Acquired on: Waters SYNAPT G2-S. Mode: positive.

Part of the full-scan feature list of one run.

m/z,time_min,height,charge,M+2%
702.867,10.91,3.7e2,-,-
118.065,10.91,3.1e2,-,-
232.168,10.91,2.3e2,-,-
315.178,10.97,1.1e3,-,-
734.808,10.97,8.0e2,-,-
189.052,10.97,5.4e2,-,-
504.845,10.97,5.2e2,-,-
172.153,10.97,3.4e2,-,-
227.955,10.97,2.9e2,-,-
395.239,10.97,2.8e2,-,-
195.112,10.97,2.4e2,-,-
399.248,10.97,2.3e2,-,-
110.072,11.05,9.0e2,-,-
215.089,11.05,7.7e2,-,-
666.821,11.05,6.5e2,-,-
258.279,11.05,6.3e2,-,-
236.169,11.05,6.2e2,-,-
279.192,11.05,4.5e2,-,-
761.571,11.05,4.4e2,-,-
153.102,11.05,4.1e2,-,-
410.849,11.05,4.1e2,-,-
199.096,11.05,4.1e2,-,-
190.097,11.05,3.6e2,-,-
151.098,11.05,3.3e2,-,-
175.098,11.05,3.0e2,-,-
130.159,11.05,2.2e2,-,-
830.723,11.05,2.0e2,-,-
582.903,11.10,1.4e3,-,-
718.838,11.10,7.0e2,-,-
383.124,11.10,6.1e2,-,-
194.128,11.10,5.2e2,-,-
193.132,11.10,4.6e2,-,-
293.173,11.10,4.1e2,-,-
464.860,11.10,3.2e2,-,-
817.660,11.10,3.2e2,-,-
367.153,11.18,1.2e3,-,-
176.118,11.18,6.8e2,-,-
656.793,11.18,5.3e2,-,-
350.254,11.18,4.8e2,-,-
691.507,11.18,4.6e2,-,-
221.162,11.18,4.3e2,-,-
478.839,11.18,4.1e2,-,-
231.125,11.18,3.8e2,-,-
614.815,11.18,3.3e2,-,-
155.154,11.18,3.2e2,-,-
377.206,11.18,3.0e2,-,-
262.113,11.18,2.5e2,-,-
177.114,11.24,6.1e2,-,-
377.179,11.24,2.9e2,-,-
705.521,11.24,2.6e2,-,-
598.835,11.32,9.3e2,-,-
137.107,11.32,9.1e2,-,-
255.120,11.32,6.5e2,-,-
245.137,11.32,6.1e2,-,-
178.135,11.32,5.4e2,-,-
274.873,11.32,5.3e2,-,-
438.856,11.32,4.5e2,-,-
172.112,11.32,4.3e2,-,-
792.766,11.32,4.0e2,-,-
135.092,11.32,3.6e2,-,-
255.058,11.32,3.4e2,-,-
204.125,11.32,3.1e2,-,-
356.188,11.32,2.6e2,-,-
180.103,11.32,2.4e2,-,-
514.873,11.38,9.0e2,-,-
130.065,11.38,6.4e2,-,-
682.795,11.38,4.0e2,-,-
787.577,11.38,3.7e2,-,-
838.836,11.38,3.6e2,-,-
162.112,11.38,2.2e2,-,-
834.751,11.38,2.1e2,-,-
718.833,11.43,6.8e2,-,-
750.781,11.43,5.7e2,-,-
290.077,11.43,5.7e2,-,-
150.977,11.43,5.3e2,-,-
313.162,11.43,5.0e2,-,-
147.092,11.43,4.5e2,-,-
333.337,11.43,3.3e2,-,-
257.099,11.43,3.1e2,-,-
388.393,11.43,2.7e2,-,-
493.225,11.43,2.4e2,-,-
224.028,11.51,5.5e2,-,-
149.083,11.51,5.2e2,-,-
455.313,11.51,4.6e2,-,-
259.152,11.51,4.2e2,-,-
361.238,11.51,3.9e2,-,-
520.817,11.51,3.7e2,-,-
845.697,11.51,3.3e2,-,-
740.756,11.51,2.9e2,-,-
327.250,11.51,2.8e2,-,-
207.097,11.51,2.2e2,-,-
267.097,11.51,2.1e2,-,-
181.107,11.51,1.8e2,-,-
333.095,11.57,7.0e2,-,-
259.115,11.57,4.6e2,-,-
287.147,11.57,4.3e2,-,-
165.102,11.57,4.1e2,-,-
231.251,11.57,3.2e2,-,-
258.283,11.57,3.0e2,-,-
383.317,11.57,3.0e2,-,-
124.076,11.57,2.9e2,-,-
329.155,11.57,2.8e2,-,-
362.150,11.57,2.7e2,-,-
677.436,11.65,1.4e3,-,-
661.461,11.65,1.2e3,-,-
111.092,11.65,9.4e2,-,-
162.103,11.65,8.6e2,-,-
247.167,11.65,7.4e2,-,-
136.022,11.65,6.6e2,-,-
610.179,11.65,6.2e2,-,-
425.135,11.65,6.0e2,-,-
299.111,11.65,5.4e2,-,-
182.191,11.65,2.6e2,-,-
156.082,11.65,2.5e2,-,-
218.108,11.71,8.6e2,-,-
441.107,11.71,5.8e2,-,-
393.294,11.71,5.3e2,-,-
734.817,11.71,4.8e2,-,-
375.120,11.71,4.3e2,-,-
207.124,11.71,3.2e2,-,-
345.185,11.71,2.9e2,-,-
803.648,11.71,2.7e2,-,-
252.123,11.71,2.0e2,-,-
640.443,11.79,8.9e2,-,-
637.966,11.79,7.3e2,-,-
332.334,11.79,7.2e2,-,-
389.093,11.79,6.7e2,-,-
493.121,11.79,5.4e2,-,-
280.095,11.79,4.7e2,-,-
174.102,11.79,4.0e2,-,-
509.094,11.79,3.4e2,-,-
831.678,11.79,3.4e2,-,-
430.388,11.79,3.2e2,-,-
430.245,11.79,3.2e2,-,-
361.244,11.79,3.0e2,-,-
342.862,11.79,2.6e2,-,-
145.106,11.79,2.5e2,-,-
353.078,11.79,2.4e2,-,-
100.077,11.79,2.4e2,-,-
140.083,11.79,2.1e2,-,-
355.151,11.84,5.4e2,-,-
187.095,11.84,4.8e2,-,-
400.218,11.84,3.2e2,-,-
181.095,11.84,3.0e2,-,-
770.854,11.84,2.5e2,-,-
426.827,11.84,1.9e2,-,-
425.131,11.90,6.4e2,-,-
216.129,11.90,5.9e2,-,-
485.305,11.90,4.4e2,-,-
192.176,11.90,3.7e2,-,-
243.930,11.90,3.5e2,-,-
359.202,11.90,3.2e2,-,-
273.131,11.90,3.1e2,-,-
556.859,11.90,3.1e2,-,-
448.885,11.90,3.1e2,-,-
844.776,11.90,3.1e2,-,-
489.194,11.90,3.0e2,-,-
465.173,11.90,2.8e2,-,-
422.882,11.90,2.0e2,-,-
333.152,11.98,4.1e2,-,-
708.801,11.98,3.9e2,-,-
271.112,11.98,3.1e2,-,-
817.670,11.98,2.6e2,-,-
130.160,11.98,2.5e2,-,-
413.321,11.98,2.3e2,-,-
164.118,12.04,7.4e2,-,-
207.111,12.04,6.7e2,-,-
469.328,12.04,6.2e2,-,-
274.172,12.04,6.1e2,-,-
373.218,12.04,4.4e2,-,-
152.107,12.04,3.4e2,-,-
194.129,12.04,3.3e2,-,-
126.086,12.04,2.9e2,-,-
221.115,12.04,2.9e2,-,-
153.067,12.04,2.6e2,-,-
154.098,12.04,2.4e2,-,-
299.181,12.04,2.2e2,-,-
174.082,12.12,8.7e2,-,-
151.123,12.12,5.6e2,-,-
195.122,12.12,5.3e2,-,-
114.091,12.12,4.1e2,-,-
241.177,12.12,4.0e2,-,-
302.078,12.12,3.2e2,-,-
166.135,12.12,2.8e2,-,-
175.084,12.12,2.7e2,-,-
437.206,12.12,2.6e2,-,-
454.827,12.12,2.5e2,-,-
206.190,12.12,2.4e2,-,-
256.263,12.12,2.3e2,-,-
846.697,12.12,1.8e2,-,-
151.085,12.17,2.8e2,-,-
468.806,12.17,2.5e2,-,-
166.098,12.25,1.0e3,-,-
355.068,12.25,5.6e2,-,-
150.128,12.25,5.5e2,-,-
229.105,12.25,5.0e2,-,-
289.068,12.25,4.6e2,-,-
227.126,12.25,4.5e2,-,-
231.084,12.25,2.6e2,-,-
692.832,12.25,2.1e2,-,-
